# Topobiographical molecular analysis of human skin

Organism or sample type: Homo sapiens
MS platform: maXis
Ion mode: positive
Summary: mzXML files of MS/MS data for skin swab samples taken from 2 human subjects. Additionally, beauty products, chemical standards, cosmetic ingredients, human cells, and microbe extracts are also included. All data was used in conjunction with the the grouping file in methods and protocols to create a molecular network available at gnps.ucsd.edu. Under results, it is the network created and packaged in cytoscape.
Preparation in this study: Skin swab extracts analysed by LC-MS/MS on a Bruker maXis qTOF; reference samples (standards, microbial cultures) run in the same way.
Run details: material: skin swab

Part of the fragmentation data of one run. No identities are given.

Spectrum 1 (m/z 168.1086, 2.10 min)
111.0452 77; 112.0440 83; 117.0906 183; 118.0926 43; 121.0536 134; 123.0427 57; 126.0317 95; 131.1073 269; 132.0598 77; 139.0783 43; 141.0571 66; 147.0329 61; 149.1169 999; 150.1210 123

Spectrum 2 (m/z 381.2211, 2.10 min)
96.9968 79; 123.0511 82; 171.1006 102; 176.0100 79; 183.0645 79; 205.0792 154; 216.0899 93; 233.0715 999; 234.0720 160; 235.0912 154; 250.0743 82; 251.0792 460; 335.1714 146; 379.1323 90

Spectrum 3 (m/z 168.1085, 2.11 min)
103.0407 66; 111.0065 69; 112.0497 87; 117.0900 331; 121.0514 75; 124.0491 66; 129.0178 66; 131.1060 271; 132.0605 171; 141.0544 108; 144.8963 87; 148.0701 84; 149.1170 999; 150.1202 280

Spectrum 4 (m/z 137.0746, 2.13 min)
77.0089 179; 94.0395 205; 103.0429 205; 108.0301 171; 112.0453 418; 114.0380 188; 119.0820 171; 120.0429 222; 121.0547 359; 121.1039 179; 122.0372 999; 129.0216 299; 133.0150 213; 135.0814 205

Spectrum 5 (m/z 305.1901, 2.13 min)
94.0405 140; 122.0373 280; 137.0596 999; 138.0637 375; 139.0663 112; 152.0602 84; 156.0024 88; 209.0694 91; 213.0901 88; 242.0852 102; 273.1140 158; 274.1174 147; 287.0526 91; 289.0942 154

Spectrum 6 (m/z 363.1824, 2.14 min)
105.0301 451; 112.0742 292; 163.0748 451; 164.0792 695; 167.0687 999; 168.0595 292; 171.1017 280; 177.0534 292; 181.0519 914; 186.0783 305; 245.0504 353; 282.0622 305; 291.0650 305; 345.0943 305

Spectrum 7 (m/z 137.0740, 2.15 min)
91.0387 114; 94.0423 238; 100.9305 104; 100.9905 124; 105.0668 104; 107.0493 145; 112.0520 145; 113.0825 129; 118.9432 109; 121.0642 129; 122.0348 999; 123.0370 191; 127.0520 197; 129.0227 140

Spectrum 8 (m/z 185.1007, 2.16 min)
95.0103 64; 110.0352 42; 123.0789 41; 125.0594 207; 127.0380 51; 138.0307 41; 139.0394 62; 141.9609 47; 153.0541 999; 154.0599 260; 169.0480 41; 170.0543 85; 183.0615 39; 183.1022 42

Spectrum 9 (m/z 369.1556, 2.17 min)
97.0241 396; 171.0966 999; 174.9800 396; 179.0829 396; 185.0812 689; 197.1153 413; 221.1152 448; 223.0985 723; 224.0963 379; 232.1377 396; 241.0588 465; 304.2113 379; 307.0336 379; 366.1384 362

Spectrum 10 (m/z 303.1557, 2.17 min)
94.0414 41; 117.9910 41; 122.0362 173; 123.0391 62; 137.0582 999; 138.0634 119; 147.0412 41; 153.0712 55; 177.0374 47; 181.0465 73; 203.0491 55; 225.0891 57; 268.0674 45; 273.1105 64

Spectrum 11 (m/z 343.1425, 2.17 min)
97.0261 54; 105.0330 461; 125.0576 75; 127.0385 56; 154.0613 109; 155.0378 56; 163.0743 999; 164.0775 139; 171.0980 77; 181.0477 129; 183.0638 51; 185.0807 392; 223.0661 58; 325.0907 122

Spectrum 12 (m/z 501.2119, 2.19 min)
161.0639 999; 170.0447 839; 185.0766 959; 187.0854 999; 251.1758 919; 259.0638 919; 263.0857 999; 267.1556 919; 282.9977 839; 321.1874 959; 322.1823 919; 325.0830 959; 464.1642 999; 498.6507 959

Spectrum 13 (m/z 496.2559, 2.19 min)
110.0374 58; 125.0575 82; 139.0381 72; 153.0538 271; 154.0607 127; 185.0813 999; 186.0841 86; 209.0824 55; 251.0898 74; 281.0990 84; 299.1089 74; 313.1359 55; 317.1229 74; 347.1264 107

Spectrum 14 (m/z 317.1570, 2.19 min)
102.0923 89; 105.0328 502; 149.0589 999; 150.0620 191; 167.0686 69; 171.0985 227; 197.0766 66; 209.0766 76; 219.1035 66; 221.0794 64; 250.0804 87; 263.0934 173; 281.0982 112; 317.1551 102

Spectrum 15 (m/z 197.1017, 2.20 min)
108.0204 161; 111.0422 67; 119.0485 77; 125.0591 419; 149.0576 57; 151.0394 999; 151.0735 94; 152.0430 169; 154.0370 48; 163.0777 46; 179.0699 598; 180.0726 71; 181.0838 123; 195.1030 46

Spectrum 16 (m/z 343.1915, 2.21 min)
98.9747 48; 105.0322 292; 106.0370 107; 122.0664 50; 126.8952 54; 163.0755 999; 164.0791 85; 165.0811 46; 167.0662 50; 193.0485 52; 238.1224 42; 239.1238 50; 336.1633 48; 341.2589 52

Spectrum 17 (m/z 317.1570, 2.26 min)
105.0333 200; 149.0588 999; 150.0619 120; 167.0666 278; 182.0553 172; 185.0798 218; 194.0563 493; 195.0619 281; 197.0803 688; 209.0811 810; 227.0908 421; 251.0897 198; 263.0924 356; 281.1016 470

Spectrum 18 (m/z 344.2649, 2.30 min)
91.9859 49; 105.0331 483; 106.0377 130; 151.0780 61; 163.0754 999; 164.0762 126; 165.0882 52; 166.0937 67; 200.1080 52; 201.0936 70; 212.0224 58; 249.1823 54; 327.2051 92; 342.0983 52

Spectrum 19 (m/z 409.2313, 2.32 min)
95.0448 888; 133.0075 851; 137.1319 814; 189.1257 814; 215.9224 777; 222.0774 962; 231.0941 777; 241.1510 814; 261.0648 814; 265.1023 851; 267.1618 777; 289.0370 814; 328.1196 999; 357.2401 888

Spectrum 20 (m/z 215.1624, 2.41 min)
100.0517 221; 109.1009 394; 117.0062 221; 123.0811 221; 139.1133 279; 153.0541 240; 153.0914 730; 154.1252 797; 155.0702 231; 155.1068 999; 165.9835 221; 167.0671 336; 181.0858 327; 211.0421 250

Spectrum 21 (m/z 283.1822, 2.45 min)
95.0855 348; 109.0971 229; 151.0731 220; 174.9751 229; 181.0842 358; 207.0980 266; 210.0983 229; 221.1155 312; 227.0739 348; 247.0620 211; 263.0751 257; 265.1410 632; 281.1010 303; 281.1338 999

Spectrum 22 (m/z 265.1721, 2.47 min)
103.0544 278; 105.0704 224; 111.0430 297; 115.0551 210; 128.0619 239; 129.0685 210; 147.0810 219; 155.1059 395; 175.0754 205; 193.0855 999; 211.1099 278; 227.0705 239; 229.1233 258; 247.1282 502

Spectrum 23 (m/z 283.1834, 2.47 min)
109.0651 172; 133.0327 185; 204.0820 165; 217.1365 165; 220.1381 242; 223.1394 172; 247.1342 204; 248.1322 229; 251.0828 872; 252.0891 172; 262.0842 261; 265.1409 592; 266.1457 191; 281.1369 999

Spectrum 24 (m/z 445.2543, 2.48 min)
105.0692 32; 119.0856 43; 142.0726 21; 149.0984 24; 168.0931 22; 199.1124 40; 217.1252 85; 235.1328 24; 247.1312 187; 248.1350 44; 265.1429 999; 266.1465 178; 267.1487 53; 283.1514 29

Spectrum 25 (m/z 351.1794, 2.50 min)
111.0431 764; 121.0558 676; 123.0745 911; 193.0598 793; 193.0915 647; 197.0876 705; 231.0517 764; 281.9954 735; 296.0691 735; 297.7066 705; 299.0975 911; 317.1243 676; 321.0843 705; 349.2011 999

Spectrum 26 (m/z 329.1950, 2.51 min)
105.0350 379; 107.0481 999; 145.0606 96; 149.0605 986; 149.0949 186; 173.0570 167; 181.0733 87; 197.0928 93; 197.1239 87; 215.0714 116; 215.1000 100; 233.0806 206; 233.1158 183; 257.1146 106

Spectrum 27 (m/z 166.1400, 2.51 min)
104.0482 547; 105.0301 571; 107.0805 595; 109.0471 595; 119.0471 500; 122.0641 547; 125.9920 523; 133.0234 523; 138.0436 642; 141.0499 714; 147.1281 595; 153.0491 737; 155.0676 999; 156.0546 523

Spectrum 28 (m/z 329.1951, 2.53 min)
105.0036 77; 105.0326 180; 107.0491 314; 130.0750 77; 133.0349 77; 149.0605 999; 149.0951 160; 163.0737 84; 173.0593 214; 173.0970 100; 215.0686 104; 215.1049 137; 250.0785 140; 279.9226 84

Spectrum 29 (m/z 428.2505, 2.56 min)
104.1075 957; 109.0637 468; 125.0004 691; 133.0876 266; 143.0236 266; 171.1016 383; 184.0710 999; 233.1193 276; 237.1169 276; 324.1517 266; 328.1120 255; 401.1401 244; 410.1927 574; 411.1972 425

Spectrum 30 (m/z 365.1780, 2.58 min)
106.0349 156; 123.0424 240; 141.0522 182; 149.0569 188; 150.0662 273; 183.1001 162; 184.0625 156; 228.0844 169; 234.1220 999; 235.1324 253; 243.1023 435; 254.8570 162; 283.0815 169; 363.2245 169

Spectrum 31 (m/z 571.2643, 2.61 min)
167.0671 96; 181.0496 999; 182.0523 102; 199.0601 133; 229.1082 72; 241.0697 87; 253.1037 114; 319.1164 180; 325.0907 81; 337.1092 119; 337.1281 73; 343.1021 353; 365.1318 74; 569.1953 76

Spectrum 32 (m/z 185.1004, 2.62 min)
99.0399 99; 111.0436 136; 112.0140 97; 123.0428 180; 125.0593 209; 127.0385 120; 141.9556 120; 153.0542 999; 154.0626 441; 155.0321 97; 155.0673 151; 167.1053 117; 170.0570 853; 181.0599 104

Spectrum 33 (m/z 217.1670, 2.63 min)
95.0862 740; 97.1028 758; 105.0322 666; 107.0858 907; 115.0083 481; 125.0571 777; 125.0951 851; 154.0394 795; 174.1017 536; 175.0605 999; 196.0852 888; 199.1374 536; 205.0786 814; 211.9557 500

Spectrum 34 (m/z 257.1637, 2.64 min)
86.9688 649; 97.0987 674; 111.0785 574; 125.0965 725; 135.0768 649; 147.0799 649; 187.0629 649; 197.0765 624; 219.0978 624; 221.1627 999; 224.1025 599; 225.1067 624; 240.1608 674; 255.1170 924

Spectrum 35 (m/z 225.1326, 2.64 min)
93.0664 206; 99.0398 286; 105.0322 286; 111.0808 286; 114.9699 220; 123.0783 242; 127.1103 492; 179.1070 228; 191.1460 235; 205.1170 220; 207.1352 264; 209.1521 999; 216.0988 404; 223.0921 264

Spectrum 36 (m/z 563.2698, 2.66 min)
110.9762 266; 123.0459 238; 168.0751 247; 251.1247 247; 267.1583 999; 321.1266 485; 321.1736 238; 337.1042 618; 370.1271 247; 387.1446 295; 391.1089 247; 399.1482 456; 478.1643 257; 561.2648 362

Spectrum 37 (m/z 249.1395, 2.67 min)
115.0539 268; 116.0602 239; 117.0685 268; 128.0617 319; 141.0699 279; 144.0569 243; 157.0623 380; 159.0802 597; 187.0727 999; 189.0906 666; 204.0766 402; 219.1002 344; 221.1190 351; 231.1003 543

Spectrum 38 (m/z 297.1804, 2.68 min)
98.9754 153; 116.0619 153; 128.0625 145; 131.0477 302; 199.0759 231; 211.0733 745; 237.0913 227; 241.0832 198; 257.2450 168; 258.0847 250; 267.0865 313; 279.1378 999; 280.1423 272; 295.1551 235

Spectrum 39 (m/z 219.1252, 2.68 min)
115.0539 494; 128.0635 235; 129.0695 206; 131.0524 224; 137.0643 171; 157.0621 306; 158.0694 171; 159.0819 203; 169.0632 181; 174.0682 324; 189.0907 999; 190.0948 448; 201.0893 327; 203.0635 171

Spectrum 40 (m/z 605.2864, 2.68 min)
163.0763 242; 181.0496 262; 200.0546 272; 205.0060 252; 211.0739 283; 217.0866 252; 267.1272 394; 277.1090 252; 293.1342 474; 335.0961 262; 365.1333 999; 386.1514 313; 601.4058 262; 602.2051 252

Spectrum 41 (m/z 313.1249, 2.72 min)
99.0439 77; 105.0320 456; 110.0127 55; 133.1015 59; 149.0594 999; 150.0620 157; 151.0372 161; 155.1114 59; 201.0316 59; 211.0781 59; 235.0746 55; 249.0935 73; 277.1222 63; 311.1501 77

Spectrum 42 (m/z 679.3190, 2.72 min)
153.0294 43; 223.0977 37; 252.0370 43; 337.1038 666; 338.1115 123; 339.1108 59; 339.1811 55; 362.0359 37; 362.6944 38; 363.1755 37; 365.1356 999; 365.7071 37; 366.1389 366; 367.1364 40

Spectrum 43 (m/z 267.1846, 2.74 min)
98.9766 295; 99.0379 318; 139.0827 250; 149.0952 284; 167.1124 250; 184.0714 250; 189.1310 261; 227.0857 272; 229.2178 261; 239.0743 284; 250.1057 261; 251.1250 284; 265.1047 590; 265.1396 999

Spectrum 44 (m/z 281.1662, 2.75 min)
105.0334 364; 123.0398 621; 126.1014 378; 139.0368 864; 151.0730 581; 152.0864 337; 163.1498 405; 165.0872 999; 178.1663 391; 207.1417 337; 220.0818 337; 251.1265 958; 252.1032 378; 279.1194 851

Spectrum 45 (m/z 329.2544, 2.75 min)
105.0340 389; 116.0684 113; 137.0620 117; 149.0596 999; 152.0608 180; 175.1186 125; 189.0735 117; 193.0860 150; 237.0876 159; 238.0916 117; 264.1770 117; 269.1835 196; 275.1055 117; 311.2069 117

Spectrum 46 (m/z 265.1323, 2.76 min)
91.0501 799; 94.0433 966; 117.9198 766; 127.0363 799; 149.0564 832; 171.0392 866; 191.0523 832; 195.0497 932; 203.1427 799; 205.0849 766; 205.1198 866; 235.0702 999; 249.1508 832; 261.0935 799

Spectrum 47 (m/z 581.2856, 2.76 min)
117.0728 97; 153.0525 95; 205.0816 137; 233.1165 684; 234.1194 146; 267.1563 343; 337.1031 261; 371.1485 112; 401.1599 999; 402.1630 260; 403.1742 836; 404.1794 208; 417.1579 101; 419.1691 207

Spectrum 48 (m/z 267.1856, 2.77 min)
107.0383 104; 107.0490 108; 139.0757 104; 141.0940 156; 175.0775 112; 191.1076 182; 197.0150 112; 215.1079 138; 247.1370 173; 249.0892 112; 249.1204 108; 249.1477 160; 265.1080 216; 265.1411 999

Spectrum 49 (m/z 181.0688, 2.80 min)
95.0094 213; 97.0637 169; 110.0363 470; 115.0360 158; 119.0820 147; 123.0084 317; 123.0399 153; 125.0585 262; 139.0406 229; 142.0301 153; 142.0552 169; 153.0536 999; 154.0576 251; 171.0666 715

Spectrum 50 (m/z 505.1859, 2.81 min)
97.0262 145; 141.0522 156; 181.0476 999; 182.0542 181; 214.1875 169; 255.0193 199; 265.1007 211; 265.1364 150; 286.0094 150; 301.1435 187; 341.0547 150; 381.0968 175; 443.1116 163; 502.1221 307

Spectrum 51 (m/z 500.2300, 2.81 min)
123.0437 48; 140.0566 49; 153.0565 44; 167.0708 66; 181.0496 999; 182.0519 152; 183.0591 38; 199.0599 232; 283.1504 51; 291.0364 44; 325.0934 49; 343.1037 244; 344.1049 74; 432.0995 56

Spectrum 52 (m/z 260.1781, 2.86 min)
127.1104 588; 145.0512 588; 151.0731 514; 160.0612 456; 161.0969 441; 171.1036 617; 188.0546 838; 199.1272 720; 205.1176 588; 207.1381 544; 209.1488 999; 218.9978 544; 227.1644 779; 245.1378 558

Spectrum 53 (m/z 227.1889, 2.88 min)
107.0842 276; 109.1010 643; 123.0798 600; 127.0752 219; 127.1113 509; 133.1030 455; 139.1082 216; 149.1312 219; 151.1113 999; 167.1417 208; 169.1203 356; 173.1324 213; 191.1444 430; 209.1541 882

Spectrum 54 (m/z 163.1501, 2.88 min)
89.0588 143; 100.9905 164; 101.0951 157; 102.0975 68; 105.0322 389; 106.0350 150; 107.0699 999; 129.0521 68; 131.0521 109; 137.0922 75; 142.0647 72; 145.0188 198; 153.8815 78; 161.1321 89

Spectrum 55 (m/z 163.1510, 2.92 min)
75.0690 58; 89.0596 83; 100.9918 156; 101.0955 317; 102.0984 88; 105.0341 357; 106.0372 63; 107.0700 999; 108.0730 83; 128.0647 68; 131.0486 68; 147.0849 68; 147.1184 73; 153.0589 65

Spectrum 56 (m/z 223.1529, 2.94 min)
121.0995 311; 131.0353 318; 151.0675 199; 160.0714 311; 163.1308 377; 175.0406 185; 180.0874 185; 203.0492 192; 205.0713 165; 209.1496 265; 213.1149 172; 214.1194 999; 219.0880 225; 221.1262 318

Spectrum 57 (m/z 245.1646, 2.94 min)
97.1012 182; 107.0852 100; 109.1011 102; 125.0957 894; 126.0997 132; 135.0783 95; 141.0899 110; 143.1035 87; 153.0913 275; 171.1017 999; 172.1044 160; 189.1113 547; 219.0893 92; 227.1270 912

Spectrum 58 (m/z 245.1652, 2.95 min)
97.1003 75; 107.0879 70; 113.0592 64; 125.0958 695; 126.1002 91; 135.0799 126; 143.1077 97; 153.0894 143; 171.1010 999; 172.1044 91; 173.1089 70; 189.1126 460; 227.1272 307; 228.1289 102

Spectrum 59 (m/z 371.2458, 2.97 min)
107.0479 60; 117.0657 58; 133.1010 861; 134.1050 126; 135.0806 84; 137.0956 490; 149.1330 126; 173.1321 80; 185.1168 74; 191.1425 999; 192.1469 392; 209.1525 408; 210.1574 108; 369.2219 261

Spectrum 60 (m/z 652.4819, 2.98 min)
177.0573 64; 183.1016 58; 219.0242 58; 219.1037 58; 307.1547 84; 337.1036 999; 337.1656 111; 338.1058 148; 353.1947 66; 414.6558 62; 483.6795 60; 509.6959 62; 511.1512 66; 635.3871 66

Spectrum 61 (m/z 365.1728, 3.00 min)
119.0842 367; 121.0623 587; 149.0569 367; 160.1242 367; 185.1167 617; 191.0745 382; 202.1125 514; 218.1319 514; 235.0634 999; 236.1363 705; 243.0976 426; 244.1145 353; 309.1894 353; 346.0996 470

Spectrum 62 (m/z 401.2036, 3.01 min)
167.0700 820; 205.0858 560; 208.0513 208; 217.0854 801; 247.0959 215; 250.0601 183; 272.1514 191; 323.1289 191; 330.1077 509; 331.1149 490; 351.1212 587; 371.1492 183; 383.1487 999; 384.1511 238

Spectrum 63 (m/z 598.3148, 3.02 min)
167.0706 234; 173.0605 106; 187.0727 94; 190.0613 357; 205.0847 497; 206.0892 91; 217.0846 267; 219.0993 130; 235.0954 284; 236.1008 130; 265.1056 999; 266.1106 182; 383.1503 143; 401.1588 546

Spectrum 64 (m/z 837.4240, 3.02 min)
145.0643 214; 167.0695 303; 173.0570 235; 205.0854 725; 217.0828 616; 235.0954 500; 265.1058 937; 266.1076 321; 315.0844 502; 330.1076 431; 339.1169 202; 383.1508 244; 401.1572 999; 402.1634 333

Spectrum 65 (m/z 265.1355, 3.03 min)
115.0539 314; 145.0648 164; 173.0594 735; 174.0621 144; 190.0615 270; 203.0692 238; 205.0855 999; 206.0867 126; 209.1159 255; 217.0855 323; 218.0885 129; 245.0694 94; 249.1457 122; 263.1211 161

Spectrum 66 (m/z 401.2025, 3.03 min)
163.0745 152; 175.0728 159; 179.0842 124; 202.0844 183; 205.0842 214; 211.0936 999; 212.0986 222; 217.0886 159; 249.0504 163; 272.1515 144; 305.1695 128; 330.1064 245; 383.1542 404; 399.1868 214

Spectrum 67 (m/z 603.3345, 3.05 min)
171.0327 32; 209.0475 129; 210.0497 27; 227.0579 229; 228.0584 34; 245.0702 234; 246.0720 61; 263.0797 170; 291.1182 29; 365.1347 74; 366.1425 30; 415.1637 999; 416.1668 212; 433.1721 52

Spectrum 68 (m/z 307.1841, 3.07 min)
127.0768 383; 143.0928 356; 153.0394 328; 155.1050 342; 181.0519 315; 184.0743 328; 189.0929 342; 215.0951 397; 251.1008 328; 253.1494 315; 263.1096 383; 265.1158 315; 298.2045 397; 305.1356 999

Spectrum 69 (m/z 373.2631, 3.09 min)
91.0533 158; 109.1016 391; 119.0834 237; 121.0974 142; 135.1152 233; 137.0946 221; 175.1482 158; 193.1571 375; 205.0471 154; 209.1509 158; 211.1684 999; 212.1738 178; 219.0669 225; 221.0789 221

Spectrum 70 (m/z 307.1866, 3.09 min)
162.0268 379; 162.0774 316; 181.0493 329; 184.0229 329; 185.0827 329; 195.1386 341; 210.0525 341; 219.0507 481; 248.0850 329; 255.1429 354; 275.0608 316; 281.0747 531; 300.1094 329; 305.1335 999

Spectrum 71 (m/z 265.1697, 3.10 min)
109.0990 423; 117.0685 320; 134.0573 333; 151.0779 307; 167.0995 333; 191.1033 333; 205.0872 525; 209.1167 666; 210.0495 333; 210.1233 461; 229.1434 602; 246.1515 320; 249.1455 999; 263.1223 947

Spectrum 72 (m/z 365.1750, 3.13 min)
104.9995 442; 147.0653 442; 167.0678 573; 185.1122 409; 186.1182 426; 189.0544 360; 201.8639 409; 211.0910 393; 223.9388 426; 225.1036 377; 230.0674 360; 243.0593 360; 330.0856 409; 363.1772 999

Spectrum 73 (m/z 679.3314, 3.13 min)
125.0564 47; 163.0744 47; 181.0479 80; 181.0680 52; 247.1307 64; 267.1551 73; 337.1037 586; 338.1064 136; 339.1150 70; 341.1912 94; 365.1353 999; 366.1396 325; 367.1470 87; 367.2041 50

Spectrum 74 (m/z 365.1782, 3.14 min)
91.0520 448; 107.0889 448; 121.0623 603; 158.1503 465; 191.0772 586; 193.1385 568; 243.0975 689; 248.1376 637; 249.1377 431; 258.0920 431; 340.1629 500; 363.1421 534; 363.1812 982; 363.2131 999

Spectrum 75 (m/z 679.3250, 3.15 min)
97.0692 50; 121.0908 51; 137.0578 114; 163.0749 88; 197.0457 71; 251.0940 50; 335.1874 74; 337.1031 520; 338.1068 130; 351.1726 84; 365.1366 999; 366.1383 252; 504.5379 51; 504.7255 53

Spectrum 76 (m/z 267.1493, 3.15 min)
99.0439 630; 107.0493 384; 119.0842 430; 124.0911 446; 127.0766 676; 189.0899 369; 191.1062 999; 203.1059 384; 231.1405 691; 248.1225 369; 249.1471 569; 250.1591 492; 251.1331 600; 265.1414 907

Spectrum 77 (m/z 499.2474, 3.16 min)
135.1022 212; 139.0406 220; 181.0497 260; 220.0995 220; 258.2486 189; 301.1642 205; 337.1037 999; 338.1006 456; 381.2015 189; 415.1296 362; 483.7231 205; 496.6864 244; 497.1734 220; 497.2362 212

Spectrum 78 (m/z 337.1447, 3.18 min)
96.0903 82; 109.0658 76; 152.0643 79; 152.1109 86; 157.0820 79; 171.1068 73; 183.1069 73; 210.1071 76; 236.0558 73; 245.0659 79; 255.1236 82; 323.1645 76; 335.1104 89; 335.1825 999

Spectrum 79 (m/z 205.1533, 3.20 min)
105.0340 325; 125.9874 100; 136.0818 100; 139.0029 96; 144.0358 126; 152.0764 100; 160.0536 103; 160.9932 138; 174.0896 96; 175.0838 115; 178.1195 999; 179.1267 207; 193.0886 107; 196.1349 142

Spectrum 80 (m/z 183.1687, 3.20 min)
94.0413 81; 99.0814 69; 106.0369 69; 108.0204 120; 109.0256 75; 123.0429 96; 137.0160 99; 141.9579 69; 151.0802 72; 153.0546 215; 156.1376 999; 157.1400 135; 170.0576 99; 181.0491 769

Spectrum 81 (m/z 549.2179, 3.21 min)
135.0475 34; 181.0502 52; 182.0541 37; 183.0502 53; 233.0789 118; 267.1614 45; 337.1043 999; 337.1539 52; 338.1082 424; 365.1333 107; 366.1299 36; 433.1054 45; 443.1864 34; 535.2886 37

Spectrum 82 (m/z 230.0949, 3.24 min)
105.0326 355; 106.0370 59; 149.0593 999; 150.0623 194; 151.0617 47; 160.9892 33; 197.0104 39; 207.0527 42; 209.0699 56; 211.0954 379; 212.0986 112; 215.0215 41; 217.0689 33; 220.0818 27

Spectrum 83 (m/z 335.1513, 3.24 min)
105.0349 591; 106.0379 279; 125.0609 279; 145.0446 301; 149.0598 774; 150.0636 440; 151.0617 569; 195.1025 623; 212.0686 279; 230.0685 999; 263.0988 290; 272.1043 290; 295.1017 290; 333.1683 623

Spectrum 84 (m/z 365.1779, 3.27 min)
105.0320 506; 108.0428 356; 151.0338 342; 151.0985 411; 165.0727 342; 195.0977 999; 229.1334 370; 243.0963 698; 260.0728 356; 278.0958 342; 281.0804 424; 309.1637 848; 363.1372 370; 363.1750 657

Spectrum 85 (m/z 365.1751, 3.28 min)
105.0365 365; 107.0836 381; 153.0858 365; 167.0659 618; 185.1151 397; 195.0978 999; 243.0942 476; 251.1221 428; 268.1306 476; 277.1119 381; 285.0348 397; 310.1593 507; 342.0316 412; 363.1820 492

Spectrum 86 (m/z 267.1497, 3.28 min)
91.0542 257; 96.9712 247; 115.0559 228; 123.0785 228; 133.0692 228; 138.0365 228; 151.0146 219; 175.0800 257; 209.0363 238; 245.0448 999; 249.1129 238; 255.0885 238; 261.0933 238; 265.1397 942

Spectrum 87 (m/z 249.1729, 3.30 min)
120.0603 413; 123.0281 396; 134.0342 413; 152.0593 413; 167.1123 482; 176.1260 431; 190.9865 431; 191.1101 413; 207.1006 413; 211.0996 448; 228.0813 706; 229.0743 620; 247.0860 551; 247.1276 999

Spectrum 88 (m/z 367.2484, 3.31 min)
187.0791 41; 195.0983 63; 197.1266 39; 199.1051 37; 213.1005 45; 219.0477 37; 250.0459 36; 251.1268 219; 252.1283 39; 309.1645 140; 310.1702 44; 349.1643 37; 365.1353 999; 365.1925 83

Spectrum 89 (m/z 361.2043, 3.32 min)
105.0330 350; 106.0361 52; 131.0473 56; 133.1037 54; 163.0746 999; 164.0768 147; 210.0624 52; 225.1483 66; 275.1925 64; 276.2060 56; 291.1933 108; 309.2039 56; 327.2196 72; 343.1570 52

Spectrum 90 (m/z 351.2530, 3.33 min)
168.9732 528; 169.0844 452; 169.1180 490; 175.1144 509; 181.0868 791; 197.0838 584; 221.0918 490; 235.0902 716; 270.1859 490; 291.1092 546; 293.1384 622; 331.1861 509; 334.2171 509; 349.1988 999

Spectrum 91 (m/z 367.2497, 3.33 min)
179.1072 44; 234.1233 62; 243.0918 57; 251.1269 215; 291.1524 85; 293.1412 57; 297.6724 47; 309.1678 174; 310.1704 74; 349.1956 58; 351.2229 47; 365.1354 999; 365.1936 211; 365.2267 77
